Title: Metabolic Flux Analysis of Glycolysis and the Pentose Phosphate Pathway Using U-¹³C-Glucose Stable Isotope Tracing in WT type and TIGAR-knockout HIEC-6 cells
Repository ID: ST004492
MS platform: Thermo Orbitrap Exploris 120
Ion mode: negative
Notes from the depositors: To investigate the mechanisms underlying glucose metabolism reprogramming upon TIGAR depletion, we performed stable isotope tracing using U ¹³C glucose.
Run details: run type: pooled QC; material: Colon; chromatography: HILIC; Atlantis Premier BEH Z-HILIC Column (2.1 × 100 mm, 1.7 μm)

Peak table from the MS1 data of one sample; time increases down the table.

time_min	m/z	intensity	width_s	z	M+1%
8.16	101.0608	2.3e5	4	-	-
8.16	78.9590	1.2e5	9	-	-
8.16	141.9238	8.9e4	46	-	-
8.16	134.0109	7.3e4	3	-	-
8.16	98.0248	5.4e4	7	-	-
8.16	73.0295	2.2e5	3	-	-
8.17	135.0424	2.5e5	3	-	-
8.17	104.0128	1.2e5	5	-	-
8.17	103.0176	3.0e4	125	-	-
8.18	112.9993	7.5e4	15	-	-
8.18	116.9420	2.6e4	4	-	-
8.19	80.0016	2.2e5	4	-	-
8.19	116.0718	6.5e4	10	-	-
8.19	116.9139	3.0e4	2	-	-
8.19	117.0207	1.5e5	11	-	-
8.19	112.9856	1.1e5	3	-	-
8.19	116.9234	8.5e4	9	-	-
8.20	128.0353	9.8e4	18	-	-
8.20	119.9470	2.9e4	8	-	-
8.21	134.0472	1.5e5	5	-	-
8.21	88.0404	7.6e4	5	-	-
8.21	94.9806	7.7e4	2	-	-
8.21	90.0097	5.4e4	30	-	-
8.22	114.9493	4.8e4	35	-	-
8.22	120.0347	3.3e4	2	-	-
8.22	92.9280	2.5e4	27	-	-
8.23	73.0295	2.2e5	4	-	-
8.23	89.0244	1.6e5	7	-	-
8.23	108.0316	7.8e4	16	-	-
8.23	122.0346	4.3e4	4	-	-
8.23	75.0087	2.5e4	39	-	-
8.24	80.0016	2.3e5	15	-	-
8.24	79.0176	6.5e4	10	-	-
8.25	98.9490	1.6e5	3	-	-
8.25	134.0472	1.6e5	8	-	-
8.25	96.9696	1.1e5	2	-	-
8.25	112.9856	1.1e5	3	-	-
8.26	99.9258	2.1e5	3	-	-
8.26	144.0315	1.1e5	3	-	-
8.27	84.9906	1.7e5	5	-	-
8.27	98.0248	5.0e4	4	1	10
8.27	101.0608	2.4e5	3	-	-
8.27	85.0043	1.6e5	3	-	-
8.27	112.9856	1.2e5	5	-	-
8.28	73.0295	2.2e5	3	-	-
8.28	137.8918	1.3e5	3	-	-
8.29	83.0250	1.1e5	7	-	-
8.29	94.9806	7.2e4	4	-	-
8.29	119.9470	2.3e4	3	-	-
8.29	120.0338	3.4e4	3	-	-
8.29	117.9313	2.2e4	3	-	-
8.30	116.0718	6.0e4	3	-	-
8.30	74.0247	4.7e4	8	-	-
8.31	119.0170	9.1e4	7	-	-
8.31	82.9541	6.5e4	3	-	-
8.32	137.8918	1.5e5	3	-	-
8.32	83.0250	1.1e5	4	-	-
8.32	141.9238	9.0e4	6	-	-
8.32	94.9806	7.2e4	2	-	-
8.33	101.0608	2.3e5	3	-	-
8.33	116.9232	8.0e4	15	-	-
8.33	119.9469	2.5e4	3	-	-
8.34	134.0109	8.0e4	9	-	-
8.34	98.0248	5.5e4	7	-	-
8.35	99.9258	2.0e5	10	-	-
8.35	141.9238	9.9e4	3	-	-
8.35	111.0313	2.7e4	91	-	-
8.35	82.9541	7.2e4	4	-	-
8.35	74.0247	4.3e4	2	-	-
8.36	78.9590	1.0e5	6	-	-
8.37	94.9806	7.7e4	6	-	-
8.37	85.0043	1.4e5	4	-	-
8.37	112.0153	1.2e5	7	-	-
8.37	119.9470	3.1e4	4	-	-
8.38	118.0159	1.7e5	3	-	-
8.38	137.8918	1.5e5	5	-	-
8.38	116.0718	5.4e4	4	1	8
8.38	118.9182	3.8e4	4	-	-
8.39	101.0608	2.5e5	3	-	-
8.39	84.9906	1.8e5	7	-	-
8.39	98.9490	1.7e5	7	-	-
8.39	144.0315	1.2e5	8	-	-
8.39	112.9993	7.9e4	8	-	-
8.39	92.0256	4.7e4	5	-	-
8.40	73.0295	2.3e5	7	-	-
8.40	109.0156	1.3e5	4	-	-
8.40	141.9238	1.1e5	2	-	-
8.40	122.0345	3.9e4	2	-	-
8.40	80.0016	2.1e5	2	-	-
8.40	92.0128	8.2e4	3	-	-
8.41	118.9327	9.2e4	5	-	-
8.41	74.0247	4.8e4	8	-	-
8.42	89.0244	1.5e5	4	-	-
8.42	143.1077	8.4e4	9	-	-
8.42	104.0128	1.2e5	8	-	-
8.42	118.9182	3.6e4	27	-	-
8.43	135.0428	2.5e5	3	-	-
8.43	96.0204	2.3e5	3	-	-
8.43	112.0518	1.9e5	3	-	-
8.43	79.0176	6.0e4	5	-	-
8.44	137.8918	1.5e5	3	-	-
8.44	112.9856	1.2e5	12	1	4
8.44	108.0316	8.1e4	2	1	5
8.45	132.9002	2.0e5	3	-	-
8.45	83.0251	1.0e5	8	-	-
8.46	82.9541	7.7e4	17	-	-
8.46	98.0248	5.3e4	3	-	-
8.47	80.0016	2.1e5	3	-	-
8.47	118.0159	1.7e5	3	-	-
8.47	134.0472	1.5e5	3	-	-
8.47	112.0153	1.2e5	8	-	-
8.47	92.0128	8.2e4	13	1	12
8.47	94.9806	7.7e4	5	-	-
8.47	137.8919	1.4e5	1	-	-
8.47	134.8892	3.0e4	5	-	-
8.48	84.9906	1.7e5	7	-	-
8.48	116.9232	7.7e4	12	-	-
8.49	73.0295	2.5e5	5	-	-
8.49	118.9327	8.8e4	2	-	-
8.50	101.0608	2.6e5	7	-	-
8.50	85.0043	1.3e5	5	-	-
8.50	114.9207	2.1e4	17	-	-
8.51	99.9258	2.0e5	4	-	-
8.51	137.8918	1.5e5	3	-	-
8.51	112.9992	7.4e4	2	1	6
8.51	116.0718	5.7e4	8	-	-
8.52	84.9906	1.7e5	1	-	-
8.52	134.0472	1.5e5	2	-	-
8.52	109.0156	1.3e5	5	-	-
8.52	144.0316	1.1e5	10	-	-
8.52	134.0109	8.0e4	10	-	-
8.52	98.0248	5.7e4	4	-	-
8.53	94.9806	8.3e4	2	-	-
8.53	141.9238	1.1e5	3	-	-
8.54	99.9258	1.9e5	3	-	-
8.54	89.0244	1.5e5	3	-	-
8.54	78.9590	8.1e4	9	-	-
8.55	101.0608	2.4e5	2	-	-
8.55	134.0472	1.5e5	2	-	-
8.55	112.0153	1.2e5	6	-	-
8.55	74.0247	4.7e4	3	-	-
8.56	130.0874	1.1e5	42	-	-
8.56	79.0176	6.4e4	11	-	-
8.56	120.0204	6.0e4	2	-	-
8.56	120.0271	2.0e4	16	-	-
8.57	101.0608	2.6e5	3	-	-
8.57	94.9806	8.5e4	6	-	-
8.58	98.9490	1.6e5	3	-	-
8.58	83.0251	1.0e5	3	-	-
8.58	98.0248	5.7e4	4	-	-
8.59	134.0472	1.5e5	3	-	-
8.59	96.0091	4.3e4	18	1	10
8.60	109.0156	1.3e5	8	-	-
8.60	134.0109	7.9e4	13	-	-
8.61	112.9856	1.2e5	6	-	-
8.61	144.0315	1.2e5	2	-	-
8.61	96.9696	7.9e4	6	-	-
8.61	112.9993	7.7e4	6	-	-
8.61	106.0285	5.1e4	87	-	-
8.61	74.0247	4.1e4	3	-	-
8.61	137.8918	1.5e5	7	-	-
8.61	104.0128	1.2e5	5	-	-
8.62	80.0016	2.2e5	10	-	-
8.62	99.9258	2.0e5	4	-	-
8.63	118.0159	1.7e5	9	-	-
8.63	117.0207	1.6e5	7	-	-
8.63	83.0251	9.2e4	5	-	-
8.63	122.0346	4.2e4	10	-	-
8.63	146.9659	1.0e5	36	-	-
8.63	88.0404	6.1e4	11	1	7
8.64	101.0608	2.5e5	4	-	-
8.64	134.0472	1.5e5	5	-	-
8.64	118.9327	8.2e4	2	-	-
8.64	119.9470	4.1e4	14	-	-
8.64	84.9512	3.0e4	26	-	-
8.65	85.0043	2.1e5	6	-	-
8.65	99.9258	2.0e5	2	-	-
8.66	89.0244	1.3e5	19	-	-
8.66	92.0254	5.7e4	17	-	-
8.66	120.0347	3.6e4	2	-	-
8.67	117.0206	1.5e5	2	-	-
8.67	98.0248	5.8e4	4	-	-
8.68	84.9906	1.8e5	10	-	-
8.68	118.0159	1.7e5	2	-	-
8.68	104.0129	1.2e5	4	-	-
8.68	108.0316	8.0e4	13	-	-
8.68	144.0316	1.2e5	5	-	-
8.68	85.0043	1.2e5	2	-	-
8.68	143.1077	8.9e4	9	-	-
8.68	116.0718	5.7e4	16	-	-
8.68	114.9493	5.2e4	24	-	-
8.68	130.0286	1.9e4	75	-	-
8.69	112.9856	1.2e5	3	-	-
8.69	118.9327	8.7e4	5	-	-
8.69	82.9541	7.8e4	2	-	-
8.69	78.9590	7.0e4	6	-	-
8.69	122.0346	4.1e4	4	-	-
8.70	80.0017	2.1e5	3	-	-
8.70	96.9696	6.9e4	3	-	-
8.71	98.9491	1.7e5	3	-	-
